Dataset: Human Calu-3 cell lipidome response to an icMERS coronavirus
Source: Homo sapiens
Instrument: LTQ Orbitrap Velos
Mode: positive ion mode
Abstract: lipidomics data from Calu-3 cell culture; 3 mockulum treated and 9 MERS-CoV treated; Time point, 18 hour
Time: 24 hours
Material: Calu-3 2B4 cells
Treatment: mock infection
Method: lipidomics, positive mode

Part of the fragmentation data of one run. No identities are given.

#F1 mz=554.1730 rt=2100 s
# STRONG
207.0417 469.0302 496.4642 519.3113 535.4575 536.4705 537.4745
# WEAK
221.0366 311.2346 325.2756 447.0649 491.4661 492.7936 494.5248 495.3982 497.3697 510.4850 518.5603

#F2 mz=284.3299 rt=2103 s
# STRONG
248.2083 249.1928 266.2328 267.2148 284.3265
# WEAK
111.0881 114.0882 137.0384 138.1100 142.0455 150.1447 165.1328 171.0733 182.1383 224.1096 227.0993 228.1526 247.2227

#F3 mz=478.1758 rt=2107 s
# STRONG
371.1364
# WEAK
195.0422 297.2000 300.3568 393.0816 434.5242 459.4216 460.4393 461.4269

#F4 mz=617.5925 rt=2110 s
# STRONG
320.2689
# WEAK
505.4520 532.1340 533.0914 559.5284 599.6042 600.5493

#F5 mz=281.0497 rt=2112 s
# STRONG
245.1685 263.1811 264.1931
# WEAK
151.1202 165.0800 221.1888 246.2534 262.2166

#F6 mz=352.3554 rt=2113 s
# STRONG
88.0573 170.1308 184.1435 198.0975 226.2017 240.1806 247.1743 254.2227 268.2684 282.2684 296.3314 334.3110 335.2604
# WEAK
156.0860 265.2494 267.0046 303.3163 310.3635

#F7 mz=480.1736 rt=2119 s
# STRONG
286.2848 300.3610 301.3529 373.1198 461.4831 462.4941 463.5118
# WEAK
299.1674 371.2385 372.1632 395.0854 419.4497 420.3702 421.3808 423.4232 435.3889 443.5146 445.5227

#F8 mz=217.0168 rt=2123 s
# STRONG
154.9974 157.0363 173.0905 199.0009
# WEAK
111.0657 115.0010 157.9222 171.1330 174.9442 175.9333 189.1427 200.0638

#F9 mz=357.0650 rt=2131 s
# STRONG
268.9956 286.0096 287.0065 357.0672
# WEAK
128.9533 156.1740 184.2055 212.2369 266.9986 267.9986 270.9749 285.0094 316.8584 338.3429 338.3729 339.3206 339.3784 341.0349

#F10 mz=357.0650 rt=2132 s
# STRONG
267.0078 267.9768 268.9745 286.9625 338.3728 339.3237
# WEAK
212.2331 245.1257 270.0031 271.0478 285.0756 285.9992 297.1608 301.2794 340.2954 341.1125

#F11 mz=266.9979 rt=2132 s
# STRONG
223.9779 224.9785
# WEAK
95.0852 97.1005 169.0855 227.9251 237.9206 248.2453

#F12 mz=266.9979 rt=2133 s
# STRONG
169.0400 206.8253 209.1005 248.2443 249.1254
# WEAK
109.0632 122.9894 135.0290 151.9961 155.0204 163.1497 203.2281 210.1408 211.0528 221.2205 225.1655 231.1719 250.1481

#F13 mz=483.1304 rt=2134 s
# STRONG
423.1490 464.5203 465.4472
# WEAK
343.2487 353.4156 397.7096 405.4918 409.2767 421.2574 424.3631 425.2811 427.4570 437.5374 440.3766 447.5329 466.3970 474.3822 475.0988

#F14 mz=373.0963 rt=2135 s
# STRONG
268.9954 287.0064 357.0669
# WEAK
128.9532 196.0403 246.9588 266.9978 283.2631 285.0092 286.0084

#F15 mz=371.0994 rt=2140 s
# STRONG
195.0357 196.0392 267.9985 285.0089 286.0093 353.3604 356.0696
# WEAK
116.9677 117.9707 128.9541 266.9980 268.9494 282.0486 283.2628 310.9978 312.0031 329.0051 354.3624

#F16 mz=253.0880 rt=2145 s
# STRONG
193.0384 195.0593 196.1442 211.0025 235.2129 236.2937
# WEAK
59.0447 97.1139 127.0530 137.1535 151.1021 165.1813 169.0842 179.1468 189.1475 194.1455 207.2460 217.2143

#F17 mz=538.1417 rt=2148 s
# STRONG
397.4313 520.5638 521.1899
# WEAK
223.0198 281.0106 283.0640 297.1241 298.9494 477.5807 478.7061 480.2533 502.4236 503.3227 505.0338 519.5614 521.7919

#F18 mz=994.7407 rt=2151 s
# STRONG
277.1294 278.0921 295.2135 296.1683 351.2543 352.2422 516.4011 517.4537 535.5045 536.4254 537.3967 627.5822 628.4906 629.4227 645.5198 646.6011 647.4800 977.7296

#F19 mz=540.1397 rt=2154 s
# STRONG
455.0451 521.4935 522.5621 523.3969
# WEAK
228.7601 275.0630 281.0908 299.2560 301.1572 437.3571 456.0693 458.3253 480.3823 481.3134 482.4633 483.5424 484.2948 505.3128

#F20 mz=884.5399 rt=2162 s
# STRONG
797.5539 798.6805 825.6096 854.5508 866.5529
# WEAK
623.6345 624.6304 642.5393 764.5947 782.6126 799.6949 822.4842 826.6584 840.6036 863.1643 867.3232 870.2487 875.9639

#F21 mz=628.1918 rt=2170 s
# STRONG
341.3848 343.3261 371.1107 543.0111 569.3859 571.1690 572.4852 593.0747 609.6150 610.4550 611.4789
# WEAK
342.3603 355.1599 415.2699 568.3873 570.4167 587.1001 591.6870

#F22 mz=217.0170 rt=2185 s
# STRONG
155.1374 157.0717 173.0496 199.0791
# WEAK
83.0177 129.0003 135.1108 161.0488 175.0995 176.0797 198.2278

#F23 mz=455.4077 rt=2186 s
# STRONG
437.4502
# WEAK
438.4446

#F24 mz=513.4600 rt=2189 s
# STRONG
455.1726 458.3265 495.3144 496.4390
# WEAK
201.1463 383.2998 393.0463 402.2432 428.3679 429.0765 439.2271 453.2352 454.2875 457.5347 467.3747 470.1975 477.4956 483.2626

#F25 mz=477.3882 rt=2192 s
# STRONG
459.4843 460.3813
# WEAK
151.1407 293.2652 319.0294 377.6613 389.2391 392.2749 393.2827 405.4132 416.7564 417.4202 418.3011 419.3889 421.3084 431.5172 441.4574 442.2221

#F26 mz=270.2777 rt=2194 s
# STRONG
206.9868 209.7985 234.1649 252.2206 253.2211
# WEAK
123.8925 158.1061 167.8892 170.1900 184.9763 199.1690 210.9816 214.0875 224.1938 228.1525 235.1243 238.1032 242.2003

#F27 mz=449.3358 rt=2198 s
# STRONG
431.4400
# WEAK
123.0426 140.0191 179.2256 275.3102 291.1335 337.2653 351.7407 375.3377 389.2369 391.2580 393.2921 403.4680 405.4595 407.2637 413.4095 432.5114 440.7422

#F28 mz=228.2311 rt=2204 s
# STRONG
168.0230 170.1370 186.1445 193.1785 210.1505 211.0971
# WEAK
88.0705 100.0586 102.0237 116.1306 128.0834 128.9413 140.1441 150.0785 167.0776 172.2046 175.1617 181.9833

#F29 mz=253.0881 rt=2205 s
# STRONG
193.0597 195.1559 211.0127 235.1718
# WEAK
125.1045 137.1292 138.1080 151.1026 169.1078 175.1370 177.0780 179.1747 196.2071 197.2284 207.2220 210.2607 217.1699 218.2786

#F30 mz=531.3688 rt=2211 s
# STRONG
457.3255 471.4638 487.4068 488.3613 513.4736
# WEAK
446.0862 459.4116 470.5277 472.8593 473.4810 475.4051 477.4222 485.4882 489.3690 495.3937 496.3738 512.6167 514.4575
